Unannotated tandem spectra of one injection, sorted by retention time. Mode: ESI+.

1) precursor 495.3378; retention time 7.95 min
x = [99.0560, 115.1148, 149.1014, 162.9079, 173.1499, 183.0004, 186.8949, 215.1262, 265.1381, 272.6981, 369.1973, 371.2498, 372.2149, 429.3044, 479.4010, 486.3547, 487.3214, 493.3894, 495.3392]
rel = [13.6, 13.6, 14.8, 9.3, 8.5, 8.5, 12.7, 17.8, 7.2, 13.1, 5.9, 9.3, 6.4, 7.2, 6.8, 6.8, 9.3, 8.1, 100.0]

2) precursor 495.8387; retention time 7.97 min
x = [81.0318, 117.0960, 159.1351, 173.1526, 175.0287, 191.1717, 214.1547, 256.9975, 267.1948, 331.2456, 372.2188, 388.8566, 415.2640, 427.3097, 428.7229, 431.0186, 432.8107, 439.4358, 445.2914, 447.3046, 479.1919, 492.8367, 495.8414]
rel = [15.3, 17.7, 10.5, 23.0, 9.1, 10.1, 13.9, 9.6, 12.4, 10.5, 9.1, 10.1, 11.5, 12.0, 11.0, 9.1, 10.5, 11.5, 9.6, 14.4, 10.5, 8.6, 100.0]

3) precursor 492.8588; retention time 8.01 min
x = [115.0914, 116.1102, 117.0926, 135.0995, 157.1168, 158.1219, 173.1509, 273.1688, 307.2425, 309.2249, 329.1949, 329.2372, 331.2022, 347.2779, 350.8834, 421.0591, 422.7076, 445.2705, 476.7496, 489.0157, 491.3349]
rel = [52.5, 44.1, 81.3, 32.2, 50.8, 25.4, 100.0, 30.5, 47.5, 66.1, 45.8, 47.5, 28.8, 54.2, 45.8, 32.2, 27.1, 27.1, 52.5, 30.5, 42.4]

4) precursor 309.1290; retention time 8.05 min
x = [220.8775, 250.1289, 258.8781, 263.1928, 309.1331]
rel = [11.8, 5.3, 5.3, 8.0, 100.0]

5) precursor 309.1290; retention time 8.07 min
x = [136.1199, 145.1257, 258.8655, 267.0387, 309.1296]
rel = [9.4, 2.4, 13.4, 12.2, 100.0]

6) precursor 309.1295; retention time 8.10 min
x = [117.0933, 162.9041, 207.1057, 258.8654, 262.8666, 269.2495, 270.2831, 305.8163, 307.3366, 309.1330]
rel = [15.4, 13.7, 14.8, 9.3, 12.1, 10.4, 9.9, 7.1, 7.1, 100.0]

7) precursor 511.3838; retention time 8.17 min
x = [81.0314, 99.0779, 101.0961, 115.0806, 115.0886, 115.0962, 115.1113, 116.1150, 117.0926, 118.0933, 173.1524, 175.1106, 175.1330, 176.1398, 191.1636, 231.1973, 232.1950, 232.9908, 233.1725, 249.2072, 264.2733, 268.8088, 273.1689, 273.2677, 286.2711, 291.2170, 292.2218, 293.2440, 371.2325, 408.3015, 426.3022, 429.2677, 430.2991, 483.3472, 487.3660, 509.3983]
rel = [32.7, 16.1, 14.1, 17.1, 11.7, 13.2, 15.6, 19.5, 46.3, 16.1, 100.0, 12.7, 24.4, 10.7, 10.2, 34.6, 12.2, 13.7, 14.6, 12.2, 11.7, 15.1, 13.7, 16.1, 15.1, 11.7, 10.7, 20.5, 12.7, 14.6, 11.2, 13.2, 13.7, 17.6, 11.2, 13.2]

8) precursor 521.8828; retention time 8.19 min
x = [115.1124, 116.1215, 117.0881, 118.0934, 173.1525, 200.8546, 231.1958, 235.1817, 276.9377, 283.1630, 295.1503, 329.2376, 362.8240, 365.2926, 366.8142, 369.2669, 371.2353, 392.2617, 403.0873, 443.2983, 485.3573, 487.3041, 506.3514, 513.3934, 521.8888]
rel = [100.0, 30.2, 23.3, 25.0, 53.5, 25.9, 37.1, 26.7, 24.1, 24.1, 21.6, 25.0, 22.4, 31.9, 24.1, 40.5, 37.9, 24.1, 25.0, 22.4, 21.6, 25.9, 25.9, 33.6, 45.7]

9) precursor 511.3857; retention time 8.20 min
x = [81.0194, 81.0331, 97.1008, 99.0461, 114.9271, 115.0745, 115.1132, 116.1172, 117.0741, 117.0919, 118.0945, 157.1245, 173.1530, 174.1659, 175.1386, 189.1482, 203.1614, 231.1795, 231.1956, 233.1723, 234.1841, 235.1389, 249.2046, 254.2407, 291.2017, 307.2534, 349.2583, 371.2407, 389.2462, 425.3409, 429.2737, 447.2906, 465.3355, 486.3557, 487.3356]
rel = [15.8, 26.3, 16.4, 16.4, 12.5, 21.7, 50.6, 21.7, 21.7, 100.0, 20.4, 17.8, 54.0, 17.8, 23.7, 19.1, 17.8, 15.8, 19.1, 50.6, 18.4, 16.4, 30.9, 12.5, 15.1, 17.8, 24.3, 17.8, 15.1, 15.1, 26.3, 19.1, 22.4, 19.1, 19.7]

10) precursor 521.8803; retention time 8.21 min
x = [81.0314, 101.0979, 115.1107, 117.1020, 118.0955, 173.1516, 173.1797, 174.0003, 174.1894, 205.1131, 233.1726, 243.1773, 249.2026, 273.2019, 311.2069, 315.9571, 348.7307, 370.2776, 388.7353, 429.2814, 438.2765, 447.3871, 456.3064, 485.3457, 487.3308, 506.3420, 516.3981]
rel = [81.4, 74.4, 67.4, 67.4, 53.5, 93.0, 51.2, 72.1, 62.8, 58.2, 72.1, 88.4, 53.5, 74.4, 100.0, 48.8, 83.7, 48.8, 62.8, 65.1, 58.2, 53.5, 55.8, 51.2, 53.5, 55.8, 65.1]

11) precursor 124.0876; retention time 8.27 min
x = [85.8650, 124.0867]
rel = [5.0, 100.0]

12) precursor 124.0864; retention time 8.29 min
x = [83.0594, 124.0879]
rel = [19.0, 100.0]

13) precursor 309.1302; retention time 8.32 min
x = [128.8678, 180.9214, 181.8763, 193.1015, 203.8715, 213.0839, 221.1591, 309.1291]
rel = [16.0, 22.4, 25.6, 4.8, 13.6, 16.8, 24.0, 100.0]

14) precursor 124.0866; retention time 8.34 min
x = [123.9644, 124.0364, 124.0876]
rel = [27.3, 24.5, 100.0]

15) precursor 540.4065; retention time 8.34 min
x = [81.0295, 82.0407, 115.1129, 117.0921, 173.1547, 173.1790, 174.1699, 175.1316, 176.1360, 185.1323, 214.1558, 231.1967, 232.1960, 233.1729, 251.1759, 257.2724, 272.1955, 291.2098, 301.2195, 307.2510, 311.2189, 347.2756, 349.2426, 371.2466, 385.2524, 387.2701, 397.3659, 409.3323, 425.3076, 427.3070, 429.2832, 445.3142, 483.3471, 486.3377, 487.3188, 488.3248]
rel = [12.1, 14.6, 77.7, 86.2, 100.0, 10.9, 12.1, 53.0, 11.3, 12.1, 13.8, 25.5, 20.6, 26.7, 13.8, 12.5, 13.0, 19.4, 12.5, 13.0, 14.2, 12.5, 14.2, 13.0, 12.5, 15.4, 12.1, 13.8, 13.0, 14.6, 16.2, 17.4, 11.3, 12.1, 20.2, 12.5]

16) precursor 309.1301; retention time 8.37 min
x = [115.9646, 255.9003, 276.8740, 291.1465, 307.1933, 309.1304]
rel = [15.0, 14.0, 10.9, 13.5, 15.5, 100.0]

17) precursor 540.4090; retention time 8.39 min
x = [99.0817, 115.0773, 115.0955, 115.1130, 116.1137, 117.0908, 135.0900, 173.1542, 175.1314, 176.1380, 185.1307, 191.1277, 207.8743, 217.1756, 231.1458, 231.1939, 232.1966, 233.1739, 243.1762, 248.1924, 249.2047, 255.1362, 284.2927, 291.2067, 307.2421, 330.7417, 349.2578, 367.2748, 371.2299, 388.2753, 427.2723, 427.3179, 430.2813, 445.3120]
rel = [21.5, 20.8, 19.5, 100.0, 16.8, 85.9, 24.8, 91.9, 93.9, 19.5, 23.5, 15.4, 17.4, 14.8, 15.4, 97.3, 18.1, 39.6, 20.1, 24.2, 41.6, 14.8, 26.2, 23.5, 16.1, 16.8, 20.1, 20.8, 15.4, 22.1, 15.4, 25.5, 22.8, 14.8]

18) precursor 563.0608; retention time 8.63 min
x = [81.0312, 115.0764, 115.1116, 117.0897, 157.1191, 173.1534, 175.1300, 175.1815, 185.1267, 186.1225, 191.1221, 191.1634, 204.1642, 214.1523, 231.1943, 232.1788, 233.1738, 234.1744, 256.1712, 272.2017, 272.6981, 284.8337, 291.2168, 310.3062, 327.2237, 347.2791, 349.2569, 363.2520, 371.2408, 379.2520, 387.2769, 465.3688, 515.8679, 543.3846, 546.3669, 561.3138]
rel = [22.1, 36.5, 86.9, 100.0, 22.1, 95.2, 41.4, 21.4, 22.8, 24.8, 25.5, 43.5, 35.9, 24.1, 49.7, 23.4, 80.7, 23.4, 28.3, 41.4, 30.3, 28.3, 49.0, 27.6, 22.1, 34.5, 44.8, 22.1, 37.9, 26.2, 29.0, 26.9, 22.8, 24.8, 26.2, 35.9]

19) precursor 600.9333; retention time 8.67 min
x = [99.0825, 101.0961, 115.1123, 116.1136, 117.0906, 118.0858, 160.1367, 162.9131, 173.1538, 174.1555, 175.1323, 178.1489, 185.1392, 189.1534, 204.1559, 214.1565, 231.1979, 232.1972, 233.1730, 234.1765, 255.1521, 272.7050, 284.8373, 309.2345, 311.2227, 349.2568, 359.2591, 367.2640, 369.2548, 371.2429, 387.2132, 405.3197, 447.2985, 538.3163, 543.3846, 571.3126]
rel = [11.4, 12.7, 50.5, 10.1, 86.0, 11.1, 10.7, 12.7, 100.0, 27.4, 20.2, 10.1, 22.8, 11.4, 10.1, 13.0, 29.3, 14.3, 22.5, 17.3, 10.4, 13.4, 11.1, 22.8, 14.3, 10.4, 11.1, 12.1, 15.0, 22.8, 9.4, 13.0, 13.0, 9.8, 14.0, 10.1]

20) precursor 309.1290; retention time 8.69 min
x = [86.1031, 184.8883, 307.1407, 309.1310]
rel = [9.3, 7.3, 7.6, 100.0]

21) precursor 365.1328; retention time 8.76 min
x = [136.1057, 167.0695, 196.8606, 197.1122, 225.1150, 325.8020, 363.1872, 363.3087, 365.1361]
rel = [11.7, 23.4, 18.0, 14.4, 32.4, 19.8, 26.1, 27.0, 100.0]

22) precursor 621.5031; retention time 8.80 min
x = [117.0781, 173.1550, 190.8990, 208.9092, 234.1864, 247.2050, 250.2484, 270.9905, 284.8106, 290.8305, 290.9358, 299.9622, 337.1064, 411.2637, 413.9717, 419.7274, 488.3195, 497.7247, 540.0079, 548.7151, 573.3650, 619.2343, 619.3632, 619.4272, 619.5291, 621.5003]
rel = [27.1, 29.5, 22.1, 15.6, 22.1, 19.7, 27.9, 18.8, 22.1, 46.7, 19.7, 30.3, 19.7, 21.3, 18.8, 18.8, 15.6, 4.9, 13.9, 25.4, 17.2, 32.8, 20.5, 35.3, 20.5, 100.0]

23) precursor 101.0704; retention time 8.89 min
x = [99.9459, 100.1092, 101.0704]
rel = [30.4, 31.3, 100.0]

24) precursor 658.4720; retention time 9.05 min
x = [81.0316, 101.0960, 102.1048, 115.0771, 115.1121, 117.0920, 157.1367, 173.1540, 174.1559, 175.1346, 185.1366, 214.1525, 231.1945, 232.1989, 233.1707, 234.1707, 267.1687, 269.7170, 272.1967, 289.2362, 290.2334, 291.2235, 301.2227, 302.2245, 303.2099, 307.2536, 330.2336, 365.2906, 369.2655, 407.3026, 427.3120, 464.3729, 483.3589, 487.3265, 522.4157, 545.3947]
rel = [26.2, 14.4, 10.3, 10.0, 75.3, 63.2, 10.0, 100.0, 12.6, 15.3, 11.5, 35.0, 36.2, 30.3, 37.6, 14.1, 10.0, 20.3, 15.0, 14.4, 10.0, 10.6, 11.5, 14.4, 10.6, 12.9, 10.6, 15.3, 13.8, 16.2, 9.7, 10.3, 9.7, 14.1, 16.5, 11.2]

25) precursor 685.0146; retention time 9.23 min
x = [76.0779, 99.0808, 115.0753, 115.1117, 116.1147, 117.0905, 159.1434, 173.1544, 173.1891, 174.1576, 175.1324, 176.1342, 190.9052, 193.1481, 197.1191, 214.1563, 231.1959, 233.1751, 234.1530, 243.1807, 291.2124, 307.2467, 307.2910, 366.2832, 369.2597, 370.2693, 387.2753, 429.2830, 430.2826, 454.9579, 518.9798, 556.4019, 563.6738, 564.3879, 604.4028, 683.4737]
rel = [22.4, 19.5, 17.2, 100.0, 25.9, 70.1, 23.6, 95.4, 21.3, 21.8, 60.4, 16.7, 17.2, 19.5, 17.8, 28.1, 86.2, 86.2, 18.4, 19.5, 33.9, 17.8, 18.4, 17.8, 33.3, 20.7, 19.0, 44.8, 17.2, 19.5, 17.8, 19.0, 18.4, 19.5, 17.8, 21.8]

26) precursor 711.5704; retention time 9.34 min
x = [99.0956, 115.1114, 115.1298, 117.0923, 135.0993, 173.1539, 175.1024, 175.1321, 177.1480, 191.1633, 203.0587, 233.1728, 255.2254, 283.1724, 284.2592, 291.2126, 294.1992, 298.7323, 350.2491, 360.0934, 373.2452, 455.3320, 481.3476, 481.6666, 483.3552, 506.8298, 521.3873, 540.4108, 545.0363, 561.3879, 568.9249, 671.5414, 689.9869, 691.8033, 709.3718, 711.5718]
rel = [11.3, 13.0, 6.3, 10.7, 9.3, 7.7, 9.3, 23.7, 9.3, 11.0, 8.7, 6.3, 9.7, 8.7, 7.3, 6.7, 7.7, 6.0, 6.0, 7.3, 8.3, 7.3, 8.3, 10.0, 7.7, 9.3, 6.7, 8.0, 7.7, 6.3, 9.3, 6.7, 7.0, 6.3, 6.7, 100.0]

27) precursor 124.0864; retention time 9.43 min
x = [123.0724, 123.0925, 123.1122, 124.0874, 124.1174]
rel = [4.9, 15.3, 8.6, 100.0, 5.8]

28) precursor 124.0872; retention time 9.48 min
x = [123.0239, 123.0921, 124.0310, 124.0876]
rel = [6.0, 15.5, 5.4, 100.0]

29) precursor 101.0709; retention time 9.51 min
x = [95.1570, 101.0708]
rel = [5.1, 100.0]

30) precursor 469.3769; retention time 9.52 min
x = [184.8860, 197.9776, 219.0143, 226.9480, 239.0763, 279.1858, 282.8145, 287.1311, 287.1797, 352.8001, 355.0780, 438.0475, 466.5314, 467.3180, 467.5385, 469.3802]
rel = [21.9, 4.9, 10.6, 16.3, 22.8, 30.9, 13.0, 19.5, 21.1, 13.8, 14.6, 4.9, 25.2, 11.4, 36.6, 100.0]

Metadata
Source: Homo sapiens
Instrument: maXis
This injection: method: reverse phase C18, positive ESI, Maxis Impact II; material: skin swab, chest; time: Week 6; clinical group: healthy
Title: Lululemon clothes study
